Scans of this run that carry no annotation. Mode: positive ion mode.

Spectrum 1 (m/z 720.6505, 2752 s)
{(313.0725, 11),(447.3673, 16),(449.0939, 12),(579.0352, 11),(656.3320, 12),(684.5375, 23),(685.2902, 100),(702.5530, 31),(703.2892, 95),(707.3054, 14)}

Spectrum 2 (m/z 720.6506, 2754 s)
{(313.1161, 21),(579.3700, 23),(591.3250, 8),(605.4666, 15),(620.6923, 9),(684.3307, 17),(685.3738, 85),(702.2195, 20),(703.1044, 100),(707.5339, 10)}

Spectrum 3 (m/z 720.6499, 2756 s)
{(417.3710, 13),(448.9841, 11),(578.7119, 14),(579.3415, 18),(685.3499, 94),(688.4021, 10),(690.1561, 12),(701.3876, 24),(702.3376, 50),(703.0890, 100)}

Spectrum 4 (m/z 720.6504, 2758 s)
{(423.2279, 10),(434.8978, 21),(579.5192, 11),(657.1461, 13),(685.0151, 55),(685.5944, 35),(690.2709, 19),(701.4802, 40),(702.5215, 85),(703.2858, 100)}

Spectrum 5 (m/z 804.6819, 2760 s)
{(400.7264, 18),(548.4871, 24),(672.0244, 18),(741.3472, 18),(757.7519, 25),(758.2856, 100),(770.6649, 26),(785.4077, 23),(786.0988, 63),(786.7683, 22)}

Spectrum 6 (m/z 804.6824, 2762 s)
{(488.7363, 15),(548.7049, 17),(660.5285, 12),(663.4373, 26),(735.1636, 22),(757.7560, 36),(758.3763, 100),(770.7901, 16),(775.7047, 11),(786.4730, 24)}

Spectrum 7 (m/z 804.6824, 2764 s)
{(251.1258, 10),(322.9623, 16),(354.7430, 14),(488.9659, 21),(677.6125, 10),(741.1265, 17),(758.2066, 100),(758.7402, 30),(786.6599, 83),(787.5679, 13)}

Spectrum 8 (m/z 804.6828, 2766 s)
{(451.6779, 31),(548.8035, 30),(619.2886, 28),(663.6104, 56),(686.2961, 23),(758.3994, 86),(761.1443, 26),(770.7490, 36),(785.7571, 48),(786.5026, 100)}

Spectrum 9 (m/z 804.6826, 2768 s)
{(437.1255, 8),(474.7939, 8),(488.8163, 40),(663.4909, 23),(672.0369, 16),(726.2086, 32),(758.0954, 100),(760.0462, 8),(786.3260, 77),(787.5368, 11)}

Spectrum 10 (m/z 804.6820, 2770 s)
{(342.1125, 11),(432.4913, 13),(488.8227, 20),(524.0168, 15),(566.1983, 12),(758.2510, 100),(770.6345, 17),(775.4112, 12),(785.9901, 36),(786.6650, 41)}

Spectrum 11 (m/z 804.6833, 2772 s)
{(433.1636, 12),(442.9662, 6),(472.7941, 6),(566.2076, 12),(662.3607, 8),(672.2858, 6),(701.0969, 8),(758.1257, 100),(770.6768, 12),(786.3949, 69)}

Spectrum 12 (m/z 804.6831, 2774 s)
{(354.9140, 14),(392.2056, 12),(619.4855, 39),(671.2593, 30),(693.4109, 21),(756.1974, 28),(758.1992, 100),(758.7014, 20),(785.7282, 22),(786.5740, 60)}

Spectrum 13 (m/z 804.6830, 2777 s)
{(414.8381, 33),(431.4854, 32),(488.9321, 26),(502.2961, 21),(566.2858, 28),(663.1170, 23),(754.8079, 23),(757.3275, 38),(758.4608, 74),(786.3230, 100)}

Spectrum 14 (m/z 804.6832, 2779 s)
{(254.9544, 19),(463.2982, 17),(478.0835, 18),(488.9106, 93),(548.8318, 35),(754.5366, 25),(758.1273, 76),(770.5444, 41),(786.3547, 100),(789.2599, 26)}

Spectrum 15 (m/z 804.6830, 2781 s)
{(392.3359, 19),(414.8744, 15),(489.0157, 47),(548.9974, 30),(605.6998, 16),(619.2385, 15),(742.2905, 13),(758.3214, 55),(770.8237, 15),(786.3282, 100)}

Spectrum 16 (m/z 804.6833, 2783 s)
{(380.1115, 11),(415.7986, 12),(478.3787, 10),(548.7068, 12),(754.6817, 10),(756.2048, 8),(758.1834, 100),(759.1079, 9),(770.6324, 21),(786.1593, 33)}

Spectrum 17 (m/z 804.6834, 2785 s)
{(548.6055, 26),(566.3484, 28),(575.4644, 19),(605.4541, 16),(754.7731, 24),(757.9439, 44),(758.4773, 59),(770.4291, 30),(786.3615, 100),(786.8857, 33)}

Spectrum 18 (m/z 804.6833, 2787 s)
{(488.4288, 16),(524.2570, 19),(548.7446, 29),(566.2839, 26),(621.3231, 17),(756.3322, 21),(758.0136, 100),(786.0723, 40),(786.6338, 80),(787.1469, 30)}

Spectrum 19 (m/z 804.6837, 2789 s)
{(488.7265, 27),(510.3701, 10),(548.7917, 20),(566.2376, 25),(605.4095, 9),(756.0867, 15),(758.3317, 100),(761.2213, 8),(785.8832, 18),(786.7966, 22)}

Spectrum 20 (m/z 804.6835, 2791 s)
{(403.1782, 31),(488.8193, 44),(621.2956, 37),(660.1395, 27),(705.3727, 26),(757.6284, 24),(758.3503, 100),(770.3888, 41),(774.2980, 32),(786.2845, 27)}

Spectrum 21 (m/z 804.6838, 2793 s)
{(488.7705, 13),(566.1387, 22),(602.2043, 11),(605.3436, 18),(663.4124, 18),(675.0045, 10),(754.4888, 10),(758.2289, 100),(770.5760, 26),(786.6099, 85)}

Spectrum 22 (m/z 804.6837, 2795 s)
{(488.9126, 18),(532.4081, 14),(566.2707, 33),(619.5157, 15),(663.5456, 20),(741.6667, 17),(758.0330, 100),(777.5623, 15),(785.5078, 16),(786.4279, 53)}

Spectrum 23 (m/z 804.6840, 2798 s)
{(488.7664, 13),(524.0734, 10),(549.0234, 14),(566.1853, 19),(616.3089, 12),(621.1997, 10),(758.2263, 100),(759.5748, 12),(770.9453, 19),(786.5347, 58)}

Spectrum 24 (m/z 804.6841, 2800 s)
{(429.0300, 9),(524.2138, 26),(566.3331, 58),(619.3759, 21),(744.5316, 10),(758.1527, 85),(770.4924, 18),(771.9239, 12),(785.0829, 9),(786.3096, 100)}

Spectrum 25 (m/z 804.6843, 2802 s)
{(432.3091, 14),(488.9165, 16),(531.9512, 9),(605.7141, 14),(619.4177, 33),(661.1608, 12),(755.9911, 12),(758.0984, 100),(785.9323, 22),(786.9207, 12)}

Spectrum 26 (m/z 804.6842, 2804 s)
{(482.1649, 24),(566.1075, 27),(566.6216, 17),(618.8259, 22),(621.3101, 17),(663.3993, 30),(758.1548, 100),(770.4703, 20),(786.3036, 81),(787.0417, 23)}

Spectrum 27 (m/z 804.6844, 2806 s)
{(489.0695, 16),(548.8772, 27),(566.4789, 31),(663.3532, 24),(668.4474, 16),(754.7346, 21),(758.2274, 100),(770.8027, 35),(774.4329, 23),(786.6241, 31)}

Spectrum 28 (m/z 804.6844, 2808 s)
{(376.4083, 14),(488.7299, 47),(649.6458, 13),(685.4747, 23),(754.3256, 14),(758.1561, 100),(767.5689, 16),(770.4224, 20),(786.1961, 35),(786.7913, 17)}

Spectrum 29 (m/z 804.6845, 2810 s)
{(392.3227, 12),(400.9503, 19),(414.8825, 18),(482.1742, 13),(488.8110, 16),(510.3325, 13),(566.2181, 19),(672.0370, 18),(758.2792, 100),(786.6523, 57)}

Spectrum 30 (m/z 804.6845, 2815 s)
{(363.2935, 29),(414.9772, 85),(489.0427, 44),(548.9180, 73),(566.3790, 47),(687.1016, 30),(758.2225, 100),(770.5206, 55),(775.5043, 32),(786.4242, 43)}

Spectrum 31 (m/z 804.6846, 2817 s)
{(482.3254, 32),(645.8704, 29),(663.4615, 51),(757.1302, 53),(758.2775, 71),(770.1483, 26),(785.4742, 37),(786.0982, 100),(786.8874, 62),(794.8135, 40)}

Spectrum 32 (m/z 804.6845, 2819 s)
{(432.3336, 31),(489.1334, 20),(523.9982, 43),(619.4165, 18),(663.3081, 62),(712.5519, 19),(758.2512, 25),(770.6304, 35),(786.0323, 57),(786.6595, 100)}

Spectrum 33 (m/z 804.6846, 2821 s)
{(391.9888, 34),(436.6543, 36),(482.4096, 32),(619.3110, 32),(646.1608, 41),(663.3140, 43),(758.0813, 68),(770.3331, 100),(786.3923, 71),(786.9155, 41)}

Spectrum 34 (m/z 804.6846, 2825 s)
{(392.1571, 24),(548.6320, 66),(566.3439, 55),(606.1720, 23),(618.8785, 24),(663.7485, 22),(688.1604, 30),(723.1338, 29),(786.2906, 23),(786.8006, 100)}

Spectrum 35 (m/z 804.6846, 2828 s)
{(548.8101, 31),(605.4066, 61),(698.2057, 26),(700.2591, 34),(754.3278, 25),(757.8795, 26),(769.7102, 32),(770.4911, 29),(786.2500, 81),(786.8962, 100)}

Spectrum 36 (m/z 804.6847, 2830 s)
{(283.1227, 14),(463.3841, 12),(489.0418, 13),(562.0424, 23),(619.0518, 31),(663.4625, 44),(703.4662, 14),(719.8252, 17),(768.8422, 23),(786.3761, 100)}

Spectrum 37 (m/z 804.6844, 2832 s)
{(488.9746, 29),(547.4154, 15),(566.6411, 18),(619.6910, 14),(699.8665, 14),(754.7822, 38),(758.3539, 40),(770.2455, 30),(785.9470, 31),(786.6879, 100)}

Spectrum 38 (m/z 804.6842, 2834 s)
{(354.9078, 34),(489.1328, 42),(516.4941, 27),(548.6142, 25),(663.6786, 37),(668.8654, 30),(758.0394, 43),(769.3663, 30),(770.5075, 26),(786.1396, 100)}

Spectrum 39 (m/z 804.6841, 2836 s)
{(354.8180, 41),(569.5930, 30),(628.9943, 27),(663.4754, 43),(686.4661, 28),(712.7949, 22),(768.8968, 25),(785.5429, 48),(786.1368, 71),(786.7443, 100)}

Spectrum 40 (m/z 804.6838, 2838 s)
{(354.9590, 16),(523.9656, 14),(548.4686, 31),(661.4378, 22),(663.3767, 38),(731.3040, 31),(754.7413, 28),(757.7958, 20),(767.8378, 16),(786.3853, 100)}

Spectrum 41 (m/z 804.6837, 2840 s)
{(377.2862, 16),(482.5516, 16),(548.7892, 32),(589.7565, 16),(621.5740, 16),(663.3351, 79),(683.2963, 18),(758.2687, 22),(759.3391, 25),(786.4909, 100)}

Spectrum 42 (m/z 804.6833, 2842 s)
{(354.9972, 32),(616.8707, 35),(682.9867, 23),(687.0046, 29),(713.2381, 30),(757.9426, 35),(760.3084, 28),(770.3772, 19),(785.7896, 22),(786.2940, 100)}

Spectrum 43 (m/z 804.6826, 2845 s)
{(488.8088, 25),(548.7796, 23),(568.0924, 26),(663.2663, 46),(723.5375, 24),(755.4622, 22),(758.1653, 51),(759.0388, 27),(786.0132, 59),(786.5602, 100)}

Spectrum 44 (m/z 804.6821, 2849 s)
{(488.5336, 10),(489.1906, 20),(548.8214, 22),(663.3564, 50),(758.0493, 26),(759.3336, 19),(770.4523, 21),(781.4514, 13),(785.2668, 19),(786.5428, 100)}

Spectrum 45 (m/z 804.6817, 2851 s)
{(484.5424, 9),(488.8269, 20),(524.0950, 15),(548.5073, 17),(689.7935, 10),(759.7501, 13),(770.6302, 10),(785.4158, 9),(786.3155, 100),(787.4290, 19)}

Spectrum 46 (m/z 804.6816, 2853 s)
{(415.0092, 23),(548.6151, 25),(661.3069, 26),(663.3766, 47),(727.0388, 29),(741.5784, 25),(754.7180, 33),(758.2154, 22),(759.0042, 21),(786.3262, 100)}

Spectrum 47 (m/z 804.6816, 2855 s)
{(548.9597, 15),(605.5229, 15),(619.4984, 16),(663.2838, 11),(754.7347, 13),(758.1110, 23),(760.7803, 13),(770.0233, 10),(786.3264, 100),(787.2002, 41)}

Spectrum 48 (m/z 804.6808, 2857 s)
{(372.7146, 34),(488.7832, 35),(548.9084, 22),(605.5069, 23),(663.3675, 44),(686.9680, 20),(706.2404, 24),(759.5012, 38),(786.1263, 100),(786.6713, 44)}

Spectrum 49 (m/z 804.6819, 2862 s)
{(548.3601, 8),(663.1128, 13),(682.6639, 12),(687.3490, 21),(688.0275, 9),(717.1216, 8),(758.2925, 10),(772.5433, 19),(786.4110, 100),(795.5063, 11)}

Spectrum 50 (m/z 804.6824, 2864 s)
{(354.9628, 16),(373.1200, 17),(461.0734, 24),(619.3093, 29),(657.4170, 25),(663.3025, 63),(754.5339, 16),(761.1135, 22),(785.5152, 31),(786.6808, 100)}

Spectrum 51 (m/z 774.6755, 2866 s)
{(378.1572, 100),(390.3056, 12),(392.0482, 19),(397.3079, 27),(406.1146, 8),(593.2997, 8),(633.2609, 39),(703.8694, 8),(716.6984, 8),(756.4202, 38)}

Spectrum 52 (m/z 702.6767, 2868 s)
{(326.1562, 9),(339.1529, 13),(364.0339, 43),(428.9324, 18),(447.0248, 10),(543.0945, 10),(561.8232, 10),(569.1546, 11),(684.2422, 100),(684.9838, 15)}

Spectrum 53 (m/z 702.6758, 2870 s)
{(297.0532, 9),(364.1231, 88),(369.6731, 9),(390.0652, 36),(503.1979, 10),(561.2974, 14),(649.1056, 12),(665.4763, 18),(684.4705, 100),(685.1297, 9)}

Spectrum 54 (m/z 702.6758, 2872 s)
{(266.3008, 18),(326.2605, 27),(364.0774, 100),(444.7659, 18),(503.0599, 17),(587.4834, 17),(603.4716, 19),(656.0386, 17),(684.4035, 45),(685.0291, 20)}

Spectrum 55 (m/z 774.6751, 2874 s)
{(294.8680, 13),(378.2047, 100),(390.3299, 17),(392.0932, 27),(397.0824, 12),(406.1659, 13),(617.5024, 16),(649.2823, 11),(756.2669, 36),(757.3790, 32)}

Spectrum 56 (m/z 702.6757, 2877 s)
{(326.2512, 26),(339.1912, 30),(364.1858, 82),(390.2133, 32),(503.0436, 41),(520.0972, 20),(525.2502, 17),(656.0372, 17),(683.9215, 28),(684.4642, 100)}

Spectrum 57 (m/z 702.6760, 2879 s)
{(326.2453, 16),(339.2584, 31),(364.1070, 100),(415.9845, 13),(515.3710, 15),(524.4097, 17),(643.3265, 16),(666.3345, 13),(684.2881, 95),(685.1050, 35)}

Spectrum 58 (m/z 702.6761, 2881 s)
{(266.2711, 23),(326.1808, 36),(364.2143, 100),(392.1555, 54),(428.9734, 17),(483.7001, 17),(520.1497, 30),(643.2363, 18),(684.4334, 79),(685.3035, 30)}

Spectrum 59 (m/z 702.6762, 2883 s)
{(326.1320, 8),(339.2180, 13),(354.9136, 11),(363.7326, 41),(364.2518, 100),(390.2018, 15),(428.8365, 8),(447.0269, 9),(684.3076, 21),(684.8159, 10)}

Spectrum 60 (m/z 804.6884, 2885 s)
{(400.9248, 24),(414.9649, 27),(475.1041, 34),(488.7510, 63),(619.4329, 28),(663.3008, 43),(689.4855, 35),(723.7875, 29),(754.7499, 31),(786.6534, 100)}

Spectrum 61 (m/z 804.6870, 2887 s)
{(488.5747, 23),(619.1675, 31),(663.3733, 20),(668.0056, 15),(668.8229, 18),(686.8292, 17),(689.3232, 31),(696.2504, 16),(742.8704, 15),(786.4163, 100)}

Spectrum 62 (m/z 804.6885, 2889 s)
{(415.0592, 20),(488.6617, 14),(555.1745, 13),(594.8161, 11),(645.0797, 13),(663.4670, 20),(740.4614, 15),(770.4642, 18),(786.3102, 100),(787.0302, 36)}

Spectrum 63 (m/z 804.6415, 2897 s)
{(488.8092, 22),(548.8972, 11),(619.2964, 21),(686.3649, 11),(688.0868, 13),(689.2698, 29),(758.0889, 8),(770.3826, 26),(785.3086, 15),(786.4060, 100)}

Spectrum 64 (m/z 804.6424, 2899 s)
{(414.8020, 30),(548.5873, 18),(662.4840, 20),(663.1695, 23),(689.4390, 48),(758.4876, 31),(769.4595, 19),(770.6121, 31),(785.8264, 66),(786.6606, 100)}

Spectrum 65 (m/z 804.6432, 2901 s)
{(327.8689, 27),(488.9069, 69),(663.0776, 75),(663.6270, 42),(689.3863, 100),(758.1290, 34),(759.1655, 23),(784.2492, 25),(785.9981, 57),(786.6180, 95)}

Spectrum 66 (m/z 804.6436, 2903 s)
{(249.0353, 19),(488.9599, 36),(548.8651, 18),(662.9318, 40),(663.5253, 87),(689.4750, 95),(758.2299, 100),(785.6566, 34),(786.4404, 93),(787.0007, 26)}

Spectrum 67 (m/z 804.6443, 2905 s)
{(488.8174, 21),(562.7469, 17),(608.7127, 12),(629.2436, 14),(663.4832, 100),(669.4498, 12),(689.3848, 36),(754.4621, 23),(758.2255, 80),(786.2181, 86)}

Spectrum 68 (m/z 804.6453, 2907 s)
{(488.6762, 28),(619.5250, 34),(663.4557, 100),(689.3140, 25),(754.8745, 10),(757.7653, 14),(758.4290, 40),(770.9781, 17),(786.3113, 49),(787.1707, 21)}

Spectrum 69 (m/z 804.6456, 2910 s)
{(488.7973, 24),(524.0798, 8),(562.3442, 12),(663.5291, 100),(689.4806, 37),(741.2004, 9),(758.1613, 44),(758.6856, 26),(770.3340, 13),(786.5533, 98)}

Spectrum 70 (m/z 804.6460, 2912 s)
{(548.2468, 5),(557.7816, 5),(663.2380, 100),(689.3303, 36),(716.6704, 8),(758.3240, 75),(774.3749, 6),(785.9147, 20),(786.7634, 87),(795.2032, 9)}

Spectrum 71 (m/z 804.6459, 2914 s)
{(488.8599, 6),(524.2595, 5),(570.2891, 4),(663.3466, 100),(689.4304, 4),(723.1548, 5),(758.3105, 36),(770.8005, 9),(786.2874, 19),(786.8188, 12)}

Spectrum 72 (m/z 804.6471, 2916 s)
{(488.8375, 5),(509.4034, 3),(548.8452, 4),(605.3416, 5),(663.2972, 100),(663.8708, 4),(689.3510, 17),(758.3469, 43),(786.4355, 24),(787.1780, 10)}

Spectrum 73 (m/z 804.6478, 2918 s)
{(548.6703, 3),(663.3224, 100),(689.4707, 10),(738.0874, 3),(745.0437, 3),(758.2472, 31),(758.8692, 3),(785.1382, 5),(786.4181, 18),(787.0302, 19)}

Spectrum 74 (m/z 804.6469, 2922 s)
{(432.4515, 4),(488.7950, 9),(661.2078, 4),(662.6995, 9),(663.3856, 100),(689.3782, 13),(758.2765, 40),(785.6757, 7),(786.4888, 31),(787.1385, 6)}

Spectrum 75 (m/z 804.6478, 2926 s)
{(488.9001, 2),(663.3318, 100),(689.3365, 8),(758.2572, 27),(770.4729, 3),(786.3799, 11),(787.1379, 3)}

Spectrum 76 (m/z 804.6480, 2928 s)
{(488.9861, 3),(662.6553, 3),(663.3171, 100),(689.4602, 4),(758.1967, 19),(758.8272, 4),(785.9542, 3),(786.5616, 11),(787.2628, 3)}

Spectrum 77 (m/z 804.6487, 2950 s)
{(663.2805, 100),(663.7841, 7),(688.9069, 2),(689.5044, 11),(758.2932, 3),(786.3995, 10),(787.0094, 4)}

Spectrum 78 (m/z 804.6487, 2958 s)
{(488.8661, 2),(619.0933, 3),(663.2842, 100),(663.8545, 5),(689.3174, 22),(754.8997, 2),(786.4316, 11),(787.0640, 7)}

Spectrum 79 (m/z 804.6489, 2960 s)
{(488.6696, 3),(548.4181, 4),(615.1736, 3),(663.2472, 100),(663.7756, 5),(689.3540, 19),(758.1163, 4),(770.7031, 5),(785.7079, 3),(786.6369, 24)}

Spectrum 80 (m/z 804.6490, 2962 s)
{(488.8307, 6),(519.5109, 3),(520.5853, 4),(548.6556, 7),(663.3001, 100),(689.2989, 31),(758.5250, 7),(770.4730, 7),(786.6763, 57),(787.5673, 5)}

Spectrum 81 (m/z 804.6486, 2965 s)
{(547.2501, 4),(605.3541, 7),(663.2614, 100),(689.3493, 32),(705.3361, 4),(759.7430, 3),(770.8225, 8),(786.2602, 18),(786.8651, 18),(787.4217, 4)}

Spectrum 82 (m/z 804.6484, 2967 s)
{(548.5551, 6),(605.3333, 6),(663.3259, 100),(669.8155, 8),(677.9741, 10),(689.0537, 24),(689.5576, 36),(770.5804, 6),(786.3172, 55),(787.0213, 23)}

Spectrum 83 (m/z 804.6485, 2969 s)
{(549.2319, 10),(605.3383, 16),(663.3925, 100),(689.3723, 69),(689.9464, 7),(696.8317, 6),(758.4848, 6),(770.7632, 9),(786.5226, 76),(787.2825, 9)}

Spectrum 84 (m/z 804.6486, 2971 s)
{(489.3095, 9),(549.2809, 12),(598.9043, 9),(663.4017, 100),(688.9973, 10),(689.5515, 45),(770.3807, 14),(785.4665, 10),(786.4498, 40),(787.3082, 16)}

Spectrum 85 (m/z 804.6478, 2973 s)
{(548.9470, 7),(663.1765, 76),(663.7559, 24),(689.4016, 100),(754.4028, 8),(759.2332, 12),(770.4474, 10),(780.7073, 8),(786.3635, 45),(787.1608, 20)}

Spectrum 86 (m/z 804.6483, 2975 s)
{(548.3915, 7),(601.0967, 8),(619.2426, 11),(663.2584, 100),(689.4597, 65),(759.2979, 13),(768.9901, 9),(770.6785, 9),(785.9695, 26),(786.7408, 62)}

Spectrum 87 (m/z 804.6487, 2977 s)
{(663.4164, 76),(686.6412, 12),(688.9924, 21),(689.5374, 73),(754.6219, 21),(770.2676, 17),(786.1595, 100),(786.8411, 54),(787.3685, 17),(792.2830, 10)}

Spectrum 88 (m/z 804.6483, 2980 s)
{(488.8254, 10),(548.6916, 20),(663.3312, 79),(686.6204, 9),(689.5166, 96),(758.5348, 7),(759.3325, 13),(770.5051, 17),(786.5049, 100),(787.1685, 43)}

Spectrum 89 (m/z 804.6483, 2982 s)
{(327.9951, 16),(355.0549, 18),(489.0433, 25),(548.6655, 19),(605.3234, 16),(663.3596, 100),(689.1556, 82),(689.6626, 34),(786.3654, 95),(786.9448, 84)}

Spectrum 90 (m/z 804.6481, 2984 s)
{(414.8157, 9),(523.9604, 7),(619.6239, 5),(651.5054, 10),(663.4264, 80),(689.3414, 100),(757.9097, 9),(770.3447, 14),(786.4592, 83),(787.1606, 20)}

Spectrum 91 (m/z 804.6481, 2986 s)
{(488.4610, 10),(547.9005, 12),(548.7669, 34),(661.5406, 10),(663.4098, 38),(689.3457, 100),(736.0700, 10),(743.2358, 11),(786.4383, 87),(787.2810, 22)}

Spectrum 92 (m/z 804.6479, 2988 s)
{(414.7569, 21),(605.2973, 22),(663.2853, 31),(685.3426, 10),(689.3934, 100),(754.5861, 10),(758.1935, 11),(786.2114, 39),(786.9058, 40),(787.4744, 9)}

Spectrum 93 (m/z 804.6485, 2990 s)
{(488.9285, 16),(548.8660, 12),(663.1699, 28),(689.2314, 100),(689.8105, 20),(696.4569, 12),(758.3109, 12),(770.0986, 22),(786.3792, 33),(786.9011, 26)}

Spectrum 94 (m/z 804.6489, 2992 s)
{(473.1665, 19),(488.6753, 20),(523.9786, 29),(663.3984, 42),(689.4775, 81),(722.0641, 19),(770.6809, 26),(778.2891, 21),(785.9324, 25),(786.5740, 100)}

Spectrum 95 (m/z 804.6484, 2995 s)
{(488.8710, 15),(524.1925, 13),(568.6401, 9),(663.2051, 35),(663.7863, 10),(687.3212, 14),(689.2999, 100),(758.3247, 20),(786.3217, 87),(787.0783, 27)}

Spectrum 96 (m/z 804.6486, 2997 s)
{(414.4525, 14),(619.4899, 17),(662.8815, 14),(663.4798, 42),(689.4337, 83),(733.2805, 16),(758.1382, 23),(770.7164, 18),(786.3110, 100),(787.0112, 66)}

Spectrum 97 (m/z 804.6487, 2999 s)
{(488.7925, 32),(605.3658, 12),(663.6083, 28),(689.4095, 100),(758.0660, 47),(758.6061, 10),(770.5602, 31),(786.0488, 60),(786.7769, 48),(787.4053, 21)}

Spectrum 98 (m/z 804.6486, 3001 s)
{(488.8692, 14),(546.2971, 19),(548.8557, 27),(689.3004, 100),(744.8511, 18),(754.2358, 25),(758.2942, 17),(772.7015, 17),(786.6312, 100),(787.2668, 23)}

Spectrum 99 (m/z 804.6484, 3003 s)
{(488.7525, 13),(548.8049, 17),(605.3106, 19),(663.3333, 20),(689.3845, 100),(726.6393, 12),(770.4559, 59),(785.7015, 14),(786.5870, 98),(787.3782, 24)}

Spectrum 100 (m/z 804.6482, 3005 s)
{(266.9986, 8),(560.9409, 7),(563.1745, 8),(573.0775, 9),(663.3951, 30),(689.3379, 100),(740.9678, 18),(770.7612, 7),(785.6982, 8),(786.6836, 61)}

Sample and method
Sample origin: Homo sapiens
Preparation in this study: Lipid extraction from cultured fibroblasts; lipidomics by LC-MS.
Run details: treatment: human cytomegalovirus infection; material: fibroblast cells
Study: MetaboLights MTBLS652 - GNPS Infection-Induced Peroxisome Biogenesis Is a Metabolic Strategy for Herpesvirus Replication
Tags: GNPS Metabolomics MetaboLights
MassIVE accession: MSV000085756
